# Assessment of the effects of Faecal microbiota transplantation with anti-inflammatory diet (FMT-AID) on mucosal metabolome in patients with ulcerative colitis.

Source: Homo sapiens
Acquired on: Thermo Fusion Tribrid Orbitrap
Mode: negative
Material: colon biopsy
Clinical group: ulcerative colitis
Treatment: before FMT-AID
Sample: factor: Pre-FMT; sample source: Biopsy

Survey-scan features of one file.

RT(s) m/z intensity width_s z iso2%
651 130.9277 1.6e4 155 - -
651 115.9067 1.5e4 135 - -
651 232.9319 1.4e4 121 - -
651 464.3397 1.3e4 9 - -
651 254.6231 9.4e3 12 - -
653 333.2204 5.3e4 12 - -
653 632.3185 4.3e4 12 - -
653 437.3038 3.0e4 12 - -
653 301.2386 2.7e4 16 - -
653 367.2467 2.5e4 9 - -
653 415.2467 2.2e4 7 - -
653 397.2359 2.2e4 11 - -
653 494.3253 2.0e4 12 - -
653 525.3264 1.7e4 106 - -
653 886.5539 1.1e4 27 - -
653 351.2543 9.8e3 20 - -
653 116.9145 9.0e3 20 - -
655 529.2809 7.7e4 7 - -
655 365.2254 3.1e4 12 - -
655 146.9231 2.3e4 9 - -
655 335.2176 1.8e4 7 - -
655 311.2286 1.7e4 106 - -
655 339.2539 1.6e4 16 - -
655 333.2799 1.5e4 14 - -
655 142.9289 1.4e4 44 - -
655 436.2545 1.3e4 20 - -
655 116.9421 1.0e4 16 - -
655 367.2227 9.6e3 9 - -
656 299.0311 7.4e4 14 - -
656 727.4184 6.2e4 9 1 -
656 544.2663 4.3e4 11 - -
656 489.2860 4.2e4 18 - -
656 445.3327 3.2e4 30 - -
656 335.2358 1.8e4 9 - -
656 532.3410 1.4e4 7 - -
656 297.1630 7.6e3 14 - -
658 711.4234 8.9e4 14 1 -
658 477.3433 8.4e4 12 1 -
658 309.1747 8.1e4 119 - -
658 295.2280 6.4e4 11 - -
658 397.2267 2.1e4 89 - -
658 747.3993 1.9e4 11 - -
658 440.2236 1.7e4 9 - -
658 351.1866 1.5e4 9 - -
658 136.8915 1.1e4 34 - -
658 378.2768 1.1e4 30 - -
658 196.0108 1.1e4 21 - -
658 138.0195 9.1e3 16 - -
658 339.1317 8.9e3 37 - -
660 267.1439 4.5e4 124 - -
660 325.1730 3.5e4 64 - -
660 544.4504 3.3e4 16 1 -
660 650.4589 3.2e4 12 1 -
660 552.3306 3.1e4 7 - -
660 725.4028 2.6e4 7 - -
660 431.1950 2.5e4 14 - -
660 311.1580 2.4e4 92 - -
660 325.2474 2.4e4 80 - -
660 402.1634 2.3e4 12 - -
660 365.2699 2.3e4 16 - -
660 467.3144 2.2e4 11 - -
660 709.4078 2.1e4 9 - -
660 554.3829 2.1e4 11 - -
660 339.1878 1.5e4 12 - -
660 694.6362 1.4e4 23 - -
660 507.3152 1.3e4 53 - -
660 549.3198 1.3e4 64 - -
660 117.9362 1.2e4 99 - -
660 555.2731 1.1e4 80 - -
660 812.5471 1.1e4 9 - -
662 470.1977 6.2e4 20 1 -
662 464.2785 5.0e4 11 - -
662 337.2057 4.0e4 112 - -
662 146.9232 3.5e4 11 - -
662 760.5588 2.5e4 27 1 -
662 434.2678 2.4e4 9 - -
662 100.9351 2.3e4 39 - -
662 303.2003 2.2e4 103 - -
662 789.5493 2.0e4 89 - -
662 355.1951 1.9e4 115 - -
662 537.4163 1.8e4 18 - -
662 321.2111 1.7e4 122 - -
662 412.1926 1.4e4 11 - -
662 115.9073 1.4e4 19 - -
662 133.0141 1.4e4 43 - -
662 291.1641 1.3e4 87 - -
662 640.4256 1.2e4 14 - -
662 433.1904 1.2e4 7 - -
662 339.2679 1.2e4 57 - -
662 167.0349 1.1e4 27 - -
662 621.3062 9.6e3 14 - -
662 211.0612 8.5e3 28 - -
663 275.1689 9.7e4 115 1 -
663 554.4792 6.8e4 28 1 -
663 375.2307 4.3e4 105 - -
663 329.2698 3.0e4 19 - -
663 614.3467 2.3e4 11 - -
663 428.1871 2.3e4 14 - -
663 325.1224 2.1e4 12 - -
663 100.9227 1.6e4 19 - -
663 499.3097 1.4e4 55 - -
663 185.1183 1.2e4 65 - -
663 354.2193 1.2e4 37 - -
663 381.1952 1.1e4 11 - -
663 321.2204 1.1e4 65 - -
663 393.2412 9.7e3 43 - -
663 210.0408 9.4e3 23 - -
665 257.2124 3.3e4 11 - -
665 325.2383 2.4e4 9 - -
665 187.9418 1.9e4 167 - -
665 169.0869 9.9e3 46 - -
665 383.3533 9.9e3 25 - -
667 590.3466 8.3e4 9 1 -
667 530.3022 6.4e4 9 - -
667 293.1760 4.5e4 51 - -
667 626.2772 2.5e4 7 - -
667 349.2749 2.4e4 9 - -
667 165.0193 1.4e4 55 - -
667 227.1290 1.3e4 58 - -
667 180.0302 1.2e4 85 - -
667 159.0298 1.0e4 16 - -
667 182.0751 8.0e3 18 - -
669 313.2750 2.2e4 7 - -
669 617.4176 1.8e4 9 - -
669 539.4323 1.5e4 11 - -
669 477.2984 1.0e4 50 - -
671 513.3225 6.0e4 9 1 -
671 512.2996 4.3e4 9 - -
671 581.2553 3.5e4 11 - -
671 467.3743 2.3e4 23 - -
671 648.4433 1.7e4 7 - -
671 667.0630 1.6e4 83 - -
671 115.9234 1.5e4 28 - -
672 748.5699 8.6e4 57 1 -
672 209.0948 7.7e4 80 - -
672 173.5378 5.5e4 10 - -
672 468.1823 5.0e4 10 1 -
672 285.1263 1.8e4 80 - -
672 426.1718 1.5e4 7 - -
674 691.3987 4.5e4 7 - -
674 421.2268 4.3e4 83 1 -
674 513.2753 4.0e4 89 - -
674 429.1797 3.0e4 14 - -
674 367.2313 2.5e4 80 - -
674 334.2598 1.9e4 99 - -
674 411.2068 1.5e4 9 - -
674 653.3019 1.5e4 101 - -
674 339.1735 1.4e4 66 - -
674 400.2527 1.3e4 16 - -
674 787.5334 1.1e4 43 - -
674 125.0355 7.8e3 18 - -
676 493.2936 8.2e4 83 1 -
676 483.2729 6.4e4 140 - -
676 423.2519 5.6e4 81 1 -
676 518.3617 4.3e4 19 1 -
676 381.3376 2.7e4 35 - -
676 299.2017 2.5e4 7 - -
676 440.2234 2.4e4 18 - -
676 453.2624 1.9e4 83 - -
676 355.2642 1.9e4 7 - -
676 494.3620 1.8e4 16 - -
676 468.2814 1.3e4 67 - -
676 431.1749 1.3e4 7 - -
676 563.3357 1.2e4 53 - -
676 718.4154 1.1e4 7 - -
676 135.0297 1.0e4 14 - -
676 436.2916 9.3e3 30 - -
678 731.4049 6.4e4 9 1 -
678 634.3341 5.6e4 9 1 -
678 492.3461 2.7e4 18 1 -
678 342.2650 2.3e4 7 - -
678 109.0293 1.0e4 50 - -
679 478.3143 4.2e4 9 - -
681 457.2266 7.9e4 12 1 -
681 361.2154 6.5e4 9 - -
681 578.2192 2.8e4 7 - -
681 437.3271 2.2e4 7 - -
681 614.2690 1.3e4 7 - -
681 533.2883 1.1e4 32 - -
681 447.3478 1.1e4 27 - -
683 433.2725 8.1e4 78 - -
683 478.3297 2.5e4 16 - -
683 363.2122 1.8e4 7 - -
683 484.2764 1.7e4 112 - -
683 810.5299 1.6e4 101 - -
683 464.3744 1.4e4 7 - -
683 771.5195 1.4e4 67 - -
685 509.2884 9.1e4 128 - -
685 333.2565 8.9e4 101 - -
685 449.2675 6.2e4 108 1 -
685 616.3627 4.7e4 7 - -
685 467.2779 4.4e4 85 - -
685 788.5458 4.2e4 98 - -
685 435.2881 3.8e4 99 - -
685 473.2827 3.5e4 71 1 -
685 325.1957 2.9e4 32 - -
685 571.4696 2.0e4 41 - -
685 375.2906 1.9e4 7 - -
685 523.3035 1.6e4 76 - -
685 339.2121 1.5e4 18 - -
